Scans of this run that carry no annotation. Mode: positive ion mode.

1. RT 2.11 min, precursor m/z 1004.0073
mz:214.894 | ab:9
mz:471.793 | ab:6
mz:584.886 | ab:7
mz:664.960 | ab:5
mz:727.867 | ab:4
mz:825.964 | ab:5
mz:833.873 | ab:6
mz:862.684 | ab:7
mz:874.267 | ab:5
mz:891.441 | ab:9
mz:894.916 | ab:6
mz:906.802 | ab:6
mz:909.263 | ab:5
mz:942.939 | ab:7
mz:943.988 | ab:100
mz:944.994 | ab:34
mz:945.104 | ab:11
mz:997.864 | ab:7

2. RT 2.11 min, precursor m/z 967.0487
mz:235.977 | ab:2
mz:321.931 | ab:3
mz:322.943 | ab:2
mz:565.960 | ab:2
mz:677.973 | ab:3
mz:769.978 | ab:2
mz:789.978 | ab:12
mz:790.987 | ab:2
mz:872.675 | ab:3
mz:922.009 | ab:100
mz:922.116 | ab:3
mz:923.014 | ab:16
mz:924.023 | ab:5

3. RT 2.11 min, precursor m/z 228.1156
mz:137.130 | ab:66
mz:145.928 | ab:100
mz:185.991 | ab:87
mz:186.952 | ab:90
mz:204.963 | ab:42
mz:208.061 | ab:72

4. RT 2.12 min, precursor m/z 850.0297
mz:141.061 | ab:13
mz:226.109 | ab:18
mz:227.922 | ab:13
mz:249.892 | ab:16
mz:320.914 | ab:12
mz:338.062 | ab:13
mz:431.956 | ab:11
mz:465.163 | ab:13
mz:523.963 | ab:11
mz:555.822 | ab:14
mz:563.962 | ab:22
mz:583.962 | ab:12
mz:709.526 | ab:19
mz:732.743 | ab:11
mz:754.832 | ab:21
mz:807.924 | ab:13
mz:807.995 | ab:100
mz:808.989 | ab:14

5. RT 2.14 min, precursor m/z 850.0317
mz:227.125 | ab:41
mz:227.928 | ab:27
mz:297.928 | ab:26
mz:376.947 | ab:36
mz:390.759 | ab:7
mz:417.960 | ab:20
mz:442.684 | ab:23
mz:505.802 | ab:13
mz:563.984 | ab:14
mz:592.990 | ab:25
mz:596.051 | ab:25
mz:651.956 | ab:8
mz:676.969 | ab:26
mz:789.959 | ab:14
mz:808.003 | ab:100
mz:809.026 | ab:20
mz:810.003 | ab:18
mz:847.771 | ab:19

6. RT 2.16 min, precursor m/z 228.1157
mz:97.967 | ab:58
mz:186.953 | ab:100
mz:209.048 | ab:27
mz:210.041 | ab:38

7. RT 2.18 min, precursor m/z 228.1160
mz:116.950 | ab:18
mz:145.041 | ab:18
mz:152.907 | ab:16
mz:155.001 | ab:21
mz:228.120 | ab:100

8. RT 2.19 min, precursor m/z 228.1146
mz:145.928 | ab:77
mz:151.149 | ab:78
mz:163.937 | ab:69
mz:182.995 | ab:72
mz:186.958 | ab:100

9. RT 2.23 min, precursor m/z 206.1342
mz:86.043 | ab:100
mz:102.051 | ab:77
mz:170.119 | ab:50
mz:189.134 | ab:71

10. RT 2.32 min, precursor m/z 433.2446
mz:147.117 | ab:16
mz:228.121 | ab:100
mz:240.970 | ab:20
mz:320.916 | ab:7
mz:351.830 | ab:10
mz:353.059 | ab:11

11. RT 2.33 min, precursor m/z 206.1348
mz:76.075 | ab:11
mz:126.095 | ab:7
mz:170.118 | ab:5
mz:188.128 | ab:31
mz:206.138 | ab:100

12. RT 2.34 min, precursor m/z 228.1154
mz:153.128 | ab:78
mz:159.969 | ab:77
mz:186.959 | ab:100

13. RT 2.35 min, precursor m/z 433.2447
mz:228.121 | ab:100
mz:258.818 | ab:4
mz:275.066 | ab:7
mz:296.198 | ab:8
mz:351.222 | ab:5
mz:362.010 | ab:12
mz:409.000 | ab:10
mz:413.370 | ab:6

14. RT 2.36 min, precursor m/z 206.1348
mz:95.047 | ab:5
mz:118.940 | ab:10
mz:170.116 | ab:21
mz:186.949 | ab:15
mz:188.047 | ab:4
mz:188.126 | ab:21
mz:206.138 | ab:100

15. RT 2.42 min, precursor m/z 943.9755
mz:228.119 | ab:100
mz:367.830 | ab:27
mz:408.983 | ab:30
mz:440.014 | ab:14
mz:540.307 | ab:29
mz:576.754 | ab:18
mz:587.500 | ab:18
mz:602.741 | ab:24
mz:605.824 | ab:22
mz:613.820 | ab:21
mz:701.423 | ab:32
mz:808.737 | ab:16
mz:870.659 | ab:16
mz:898.033 | ab:36
mz:908.217 | ab:23

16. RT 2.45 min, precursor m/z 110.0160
mz:89.504 | ab:10
mz:98.510 | ab:100
mz:110.019 | ab:18

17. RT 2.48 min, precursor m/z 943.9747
mz:154.044 | ab:100
mz:249.107 | ab:96
mz:251.141 | ab:81
mz:260.969 | ab:55
mz:305.156 | ab:72
mz:344.031 | ab:57
mz:447.821 | ab:90
mz:474.775 | ab:64
mz:482.873 | ab:64
mz:551.080 | ab:67
mz:575.243 | ab:94
mz:605.956 | ab:50
mz:693.827 | ab:78
mz:741.636 | ab:86
mz:766.668 | ab:48
mz:809.818 | ab:49
mz:881.948 | ab:55
mz:924.207 | ab:52

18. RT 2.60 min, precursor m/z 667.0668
mz:274.925 | ab:6
mz:291.936 | ab:10
mz:336.923 | ab:10
mz:421.264 | ab:9
mz:455.983 | ab:7
mz:456.998 | ab:7
mz:471.568 | ab:18
mz:480.835 | ab:8
mz:491.899 | ab:7
mz:540.002 | ab:9
mz:540.439 | ab:9
mz:543.403 | ab:3
mz:550.014 | ab:7
mz:575.118 | ab:8
mz:622.027 | ab:100
mz:623.028 | ab:28
mz:624.021 | ab:8

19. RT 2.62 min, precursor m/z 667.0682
mz:177.131 | ab:21
mz:228.898 | ab:12
mz:287.944 | ab:12
mz:298.044 | ab:14
mz:319.961 | ab:17
mz:333.926 | ab:15
mz:351.955 | ab:13
mz:353.959 | ab:14
mz:413.981 | ab:17
mz:423.980 | ab:12
mz:475.716 | ab:14
mz:539.998 | ab:14
mz:558.009 | ab:11
mz:609.974 | ab:16
mz:622.030 | ab:100
mz:623.008 | ab:22
mz:623.055 | ab:13
mz:624.034 | ab:16

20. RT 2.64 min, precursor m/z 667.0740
mz:224.918 | ab:15
mz:230.919 | ab:10
mz:265.000 | ab:15
mz:290.928 | ab:19
mz:346.968 | ab:12
mz:376.074 | ab:12
mz:433.248 | ab:12
mz:498.065 | ab:11
mz:502.797 | ab:9
mz:524.976 | ab:9
mz:539.991 | ab:18
mz:542.002 | ab:10
mz:549.478 | ab:17
mz:589.770 | ab:14
mz:622.030 | ab:100
mz:623.037 | ab:18
mz:624.025 | ab:14
mz:652.829 | ab:11

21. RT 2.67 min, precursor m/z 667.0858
mz:186.962 | ab:10
mz:226.919 | ab:11
mz:228.117 | ab:10
mz:237.858 | ab:10
mz:269.937 | ab:6
mz:337.958 | ab:9
mz:352.953 | ab:8
mz:455.992 | ab:9
mz:475.997 | ab:7
mz:477.965 | ab:11
mz:540.007 | ab:29
mz:576.970 | ab:10
mz:586.214 | ab:7
mz:588.224 | ab:7
mz:595.812 | ab:7
mz:622.026 | ab:100
mz:623.036 | ab:17
mz:648.211 | ab:8

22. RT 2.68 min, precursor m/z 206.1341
mz:170.113 | ab:100
mz:171.120 | ab:41
mz:188.127 | ab:50
mz:189.124 | ab:39

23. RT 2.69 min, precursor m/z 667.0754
mz:203.971 | ab:6
mz:208.031 | ab:5
mz:218.039 | ab:6
mz:227.928 | ab:9
mz:229.929 | ab:7
mz:287.940 | ab:11
mz:393.983 | ab:7
mz:413.116 | ab:6
mz:430.963 | ab:10
mz:454.861 | ab:6
mz:495.546 | ab:8
mz:524.696 | ab:5
mz:540.006 | ab:7
mz:622.035 | ab:100
mz:623.038 | ab:6
mz:624.031 | ab:8
mz:644.993 | ab:9
mz:651.953 | ab:5

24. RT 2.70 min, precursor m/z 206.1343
mz:170.119 | ab:30
mz:187.908 | ab:12
mz:188.128 | ab:11
mz:206.137 | ab:100

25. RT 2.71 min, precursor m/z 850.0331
mz:228.123 | ab:20
mz:407.847 | ab:24
mz:485.820 | ab:14
mz:494.598 | ab:18
mz:507.968 | ab:17
mz:544.078 | ab:20
mz:591.010 | ab:22
mz:596.972 | ab:11
mz:606.969 | ab:28
mz:630.766 | ab:5
mz:675.969 | ab:27
mz:693.994 | ab:16
mz:702.094 | ab:11
mz:752.800 | ab:8
mz:774.710 | ab:16
mz:808.001 | ab:100
mz:809.019 | ab:29
mz:850.032 | ab:51

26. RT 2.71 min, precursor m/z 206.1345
mz:102.052 | ab:9
mz:145.929 | ab:10
mz:176.993 | ab:5
mz:188.127 | ab:18
mz:189.136 | ab:8
mz:206.136 | ab:100

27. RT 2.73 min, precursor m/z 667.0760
mz:169.083 | ab:19
mz:215.000 | ab:21
mz:306.980 | ab:11
mz:315.189 | ab:14
mz:333.187 | ab:7
mz:340.652 | ab:13
mz:342.015 | ab:8
mz:393.955 | ab:16
mz:393.988 | ab:16
mz:426.834 | ab:10
mz:461.280 | ab:18
mz:541.115 | ab:16
mz:558.055 | ab:12
mz:570.708 | ab:12
mz:576.961 | ab:14
mz:622.036 | ab:100
mz:623.031 | ab:41
mz:624.024 | ab:17

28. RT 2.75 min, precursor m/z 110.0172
mz:87.005 | ab:100
mz:89.010 | ab:64
mz:102.036 | ab:57

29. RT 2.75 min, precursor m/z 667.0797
mz:170.968 | ab:18
mz:227.926 | ab:13
mz:249.156 | ab:20
mz:287.053 | ab:14
mz:316.215 | ab:22
mz:362.005 | ab:16
mz:374.041 | ab:16
mz:442.051 | ab:17
mz:458.001 | ab:17
mz:478.012 | ab:15
mz:542.367 | ab:19
mz:552.885 | ab:16
mz:558.025 | ab:15
mz:577.736 | ab:14
mz:621.903 | ab:13
mz:622.031 | ab:100
mz:623.019 | ab:25
mz:626.123 | ab:16

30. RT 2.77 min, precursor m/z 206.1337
mz:114.964 | ab:50
mz:170.120 | ab:32
mz:176.969 | ab:61
mz:188.124 | ab:100

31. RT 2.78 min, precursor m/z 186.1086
mz:125.984 | ab:30
mz:140.969 | ab:19
mz:143.959 | ab:26
mz:144.003 | ab:19
mz:145.927 | ab:9
mz:163.114 | ab:38
mz:186.111 | ab:100

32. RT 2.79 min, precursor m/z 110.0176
mz:87.006 | ab:39
mz:89.505 | ab:42
mz:98.509 | ab:100
mz:99.013 | ab:56
mz:99.311 | ab:14
mz:110.018 | ab:6

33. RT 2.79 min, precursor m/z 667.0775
mz:190.975 | ab:19
mz:228.932 | ab:15
mz:287.944 | ab:11
mz:333.949 | ab:9
mz:399.149 | ab:15
mz:470.814 | ab:13
mz:485.730 | ab:12
mz:516.597 | ab:8
mz:530.890 | ab:8
mz:539.991 | ab:10
mz:546.222 | ab:10
mz:573.059 | ab:17
mz:607.956 | ab:11
mz:621.285 | ab:9
mz:622.031 | ab:100
mz:623.032 | ab:33
mz:633.014 | ab:8
mz:664.882 | ab:10

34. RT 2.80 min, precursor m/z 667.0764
mz:245.935 | ab:10
mz:263.093 | ab:5
mz:266.913 | ab:8
mz:294.932 | ab:13
mz:331.966 | ab:11
mz:413.973 | ab:10
mz:457.980 | ab:10
mz:482.950 | ab:9
mz:592.050 | ab:4
mz:622.029 | ab:100
mz:622.146 | ab:9
mz:622.237 | ab:6
mz:623.028 | ab:3

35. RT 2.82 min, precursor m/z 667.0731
mz:182.084 | ab:26
mz:234.012 | ab:17
mz:270.941 | ab:12
mz:329.953 | ab:11
mz:351.962 | ab:18
mz:393.967 | ab:9
mz:415.977 | ab:14
mz:427.172 | ab:18
mz:433.975 | ab:14
mz:476.381 | ab:6
mz:477.989 | ab:23
mz:541.009 | ab:11
mz:557.995 | ab:21
mz:559.016 | ab:11
mz:577.087 | ab:17
mz:622.031 | ab:100
mz:623.028 | ab:15
mz:625.162 | ab:5

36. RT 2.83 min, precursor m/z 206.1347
mz:103.075 | ab:37
mz:104.081 | ab:35
mz:125.002 | ab:38
mz:127.094 | ab:49
mz:156.989 | ab:38
mz:163.942 | ab:42
mz:170.119 | ab:100
mz:187.116 | ab:35
mz:189.129 | ab:14

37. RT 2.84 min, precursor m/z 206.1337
mz:76.074 | ab:15
mz:102.054 | ab:23
mz:131.107 | ab:14
mz:158.114 | ab:14
mz:170.112 | ab:15
mz:186.965 | ab:7
mz:188.124 | ab:16
mz:189.127 | ab:12
mz:206.137 | ab:100

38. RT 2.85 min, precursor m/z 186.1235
mz:127.095 | ab:31
mz:161.968 | ab:43
mz:163.111 | ab:72
mz:163.936 | ab:29
mz:181.133 | ab:100

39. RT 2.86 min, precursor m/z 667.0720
mz:78.066 | ab:12
mz:140.064 | ab:14
mz:309.994 | ab:9
mz:327.117 | ab:8
mz:341.256 | ab:13
mz:346.942 | ab:11
mz:352.947 | ab:10
mz:422.092 | ab:11
mz:435.311 | ab:12
mz:475.999 | ab:10
mz:540.004 | ab:13
mz:541.002 | ab:9
mz:558.009 | ab:17
mz:587.010 | ab:7
mz:607.101 | ab:7
mz:622.029 | ab:100
mz:623.043 | ab:21
mz:623.068 | ab:21

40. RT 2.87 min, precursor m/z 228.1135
mz:80.945 | ab:44
mz:109.103 | ab:80
mz:144.000 | ab:100
mz:145.935 | ab:97
mz:159.995 | ab:41
mz:164.983 | ab:81
mz:211.042 | ab:44

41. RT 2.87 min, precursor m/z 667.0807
mz:188.896 | ab:12
mz:203.990 | ab:14
mz:216.111 | ab:10
mz:228.118 | ab:10
mz:279.242 | ab:12
mz:327.945 | ab:11
mz:385.986 | ab:10
mz:414.969 | ab:9
mz:428.944 | ab:13
mz:456.256 | ab:10
mz:480.832 | ab:9
mz:558.010 | ab:12
mz:573.033 | ab:8
mz:581.486 | ab:11
mz:590.172 | ab:9
mz:622.031 | ab:100
mz:623.020 | ab:27
mz:659.813 | ab:12

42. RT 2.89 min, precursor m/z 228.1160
mz:161.919 | ab:9
mz:186.954 | ab:7
mz:209.093 | ab:10
mz:228.120 | ab:100

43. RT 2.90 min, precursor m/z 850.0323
mz:107.965 | ab:16
mz:129.053 | ab:16
mz:208.107 | ab:18
mz:232.916 | ab:24
mz:319.944 | ab:23
mz:333.985 | ab:13
mz:396.867 | ab:13
mz:511.972 | ab:14
mz:519.987 | ab:18
mz:523.973 | ab:12
mz:530.916 | ab:20
mz:589.881 | ab:12
mz:675.984 | ab:20
mz:682.701 | ab:18
mz:727.690 | ab:13
mz:807.991 | ab:100
mz:809.022 | ab:22
mz:815.658 | ab:25

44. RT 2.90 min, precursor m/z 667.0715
mz:247.924 | ab:11
mz:285.950 | ab:12
mz:289.941 | ab:13
mz:313.199 | ab:12
mz:351.807 | ab:18
mz:373.960 | ab:12
mz:378.963 | ab:10
mz:413.979 | ab:17
mz:443.936 | ab:13
mz:475.983 | ab:11
mz:481.929 | ab:14
mz:487.871 | ab:7
mz:621.887 | ab:15
mz:622.024 | ab:100
mz:623.023 | ab:18
mz:624.026 | ab:10
mz:625.029 | ab:11
mz:645.003 | ab:11

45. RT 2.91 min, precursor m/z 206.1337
mz:76.070 | ab:81
mz:102.053 | ab:41
mz:142.120 | ab:46
mz:188.124 | ab:100
mz:189.159 | ab:45

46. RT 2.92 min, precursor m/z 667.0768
mz:155.053 | ab:23
mz:229.149 | ab:17
mz:240.969 | ab:14
mz:353.956 | ab:11
mz:381.415 | ab:9
mz:391.951 | ab:9
mz:420.916 | ab:11
mz:510.686 | ab:7
mz:517.796 | ab:9
mz:540.006 | ab:14
mz:622.028 | ab:100
mz:623.020 | ab:11
mz:623.986 | ab:10
mz:631.272 | ab:9

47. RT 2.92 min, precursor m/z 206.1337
mz:102.054 | ab:62
mz:103.076 | ab:61
mz:113.057 | ab:39
mz:145.925 | ab:44
mz:162.086 | ab:24
mz:188.128 | ab:100

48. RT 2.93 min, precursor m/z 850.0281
mz:157.066 | ab:18
mz:228.121 | ab:24
mz:229.919 | ab:19
mz:256.915 | ab:19
mz:264.168 | ab:18
mz:295.193 | ab:24
mz:317.926 | ab:15
mz:431.951 | ab:19
mz:519.908 | ab:16
mz:528.252 | ab:15
mz:591.863 | ab:20
mz:625.652 | ab:18
mz:638.358 | ab:27
mz:656.000 | ab:18
mz:676.003 | ab:16
mz:798.712 | ab:18
mz:807.998 | ab:100
mz:808.112 | ab:19

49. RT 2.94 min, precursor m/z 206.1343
mz:76.075 | ab:77
mz:85.065 | ab:50
mz:102.054 | ab:86
mz:125.987 | ab:51
mz:138.983 | ab:68
mz:165.006 | ab:60
mz:186.961 | ab:54
mz:188.125 | ab:100

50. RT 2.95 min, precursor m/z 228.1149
mz:168.059 | ab:17
mz:186.960 | ab:100
mz:190.956 | ab:67
mz:191.142 | ab:77

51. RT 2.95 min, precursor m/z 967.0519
mz:227.940 | ab:3
mz:229.921 | ab:4
mz:247.988 | ab:3
mz:250.918 | ab:3
mz:263.138 | ab:3
mz:322.921 | ab:4
mz:330.949 | ab:3
mz:557.891 | ab:2
mz:566.066 | ab:2
mz:567.944 | ab:3
mz:658.004 | ab:3
mz:677.907 | ab:2
mz:677.972 | ab:10
mz:789.987 | ab:12
mz:921.695 | ab:3
mz:922.013 | ab:100
mz:923.009 | ab:24
mz:924.018 | ab:7

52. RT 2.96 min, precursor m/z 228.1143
mz:146.965 | ab:64
mz:153.040 | ab:73
mz:182.120 | ab:100
mz:185.996 | ab:98
mz:186.990 | ab:31
mz:188.111 | ab:16
mz:197.073 | ab:84
mz:204.970 | ab:80
mz:205.002 | ab:93

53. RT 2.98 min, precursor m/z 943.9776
mz:100.110 | ab:88
mz:228.117 | ab:70
mz:329.872 | ab:100
mz:362.805 | ab:85
mz:476.980 | ab:46
mz:517.324 | ab:89
mz:541.115 | ab:70
mz:568.923 | ab:47
mz:637.369 | ab:53
mz:644.010 | ab:51
mz:663.742 | ab:15
mz:666.922 | ab:82
mz:739.105 | ab:35
mz:776.497 | ab:66
mz:789.830 | ab:37
mz:833.002 | ab:63
mz:850.841 | ab:54
mz:870.732 | ab:80

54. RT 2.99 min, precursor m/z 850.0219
mz:226.932 | ab:13
mz:228.117 | ab:39
mz:236.958 | ab:19
mz:245.949 | ab:25
mz:306.765 | ab:25
mz:340.854 | ab:26
mz:420.899 | ab:17
mz:431.925 | ab:18
mz:482.058 | ab:17
mz:553.329 | ab:14
mz:563.906 | ab:12
mz:638.809 | ab:16
mz:675.973 | ab:15
mz:676.015 | ab:22
mz:786.244 | ab:12
mz:808.001 | ab:100
mz:809.352 | ab:14
mz:841.040 | ab:24

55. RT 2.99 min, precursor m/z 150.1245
mz:88.011 | ab:7
mz:91.053 | ab:8
mz:91.903 | ab:20
mz:131.927 | ab:5
mz:132.008 | ab:23
mz:150.125 | ab:100

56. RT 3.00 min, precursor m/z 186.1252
mz:117.101 | ab:23
mz:128.950 | ab:19
mz:143.957 | ab:24
mz:145.108 | ab:17
mz:145.938 | ab:14
mz:163.115 | ab:100
mz:163.939 | ab:20
mz:164.112 | ab:19
mz:168.974 | ab:6
mz:169.083 | ab:13
mz:183.176 | ab:4

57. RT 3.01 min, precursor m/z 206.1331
mz:102.054 | ab:10
mz:149.097 | ab:9
mz:167.055 | ab:10
mz:188.023 | ab:12
mz:188.133 | ab:8
mz:206.136 | ab:100

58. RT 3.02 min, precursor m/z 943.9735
mz:208.089 | ab:17
mz:264.102 | ab:21
mz:297.199 | ab:10
mz:362.000 | ab:14
mz:388.009 | ab:13
mz:412.943 | ab:10
mz:430.805 | ab:10
mz:528.210 | ab:15
mz:577.770 | ab:10
mz:616.123 | ab:17
mz:644.012 | ab:14
mz:673.796 | ab:14
mz:674.013 | ab:12
mz:792.881 | ab:13
mz:794.697 | ab:10
mz:877.430 | ab:13
mz:941.009 | ab:24
mz:943.985 | ab:100

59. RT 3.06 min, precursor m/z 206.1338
mz:76.073 | ab:23
mz:169.016 | ab:36
mz:170.112 | ab:10
mz:186.957 | ab:26
mz:188.133 | ab:100
mz:189.122 | ab:34

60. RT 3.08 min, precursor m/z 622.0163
mz:207.917 | ab:37
mz:225.930 | ab:41
mz:227.926 | ab:62
mz:228.121 | ab:54
mz:234.010 | ab:36
mz:246.920 | ab:45
mz:259.025 | ab:41
mz:284.033 | ab:35
mz:285.950 | ab:34
mz:351.954 | ab:62
mz:415.967 | ab:51
mz:464.874 | ab:54
mz:477.996 | ab:44
mz:507.893 | ab:38
mz:540.007 | ab:100
mz:541.132 | ab:36
mz:551.989 | ab:43
mz:560.005 | ab:40

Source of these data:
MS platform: maXis
Study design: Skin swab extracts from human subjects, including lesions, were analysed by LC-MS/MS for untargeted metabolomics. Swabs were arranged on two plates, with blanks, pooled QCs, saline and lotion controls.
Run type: blank
Data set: skin swabs
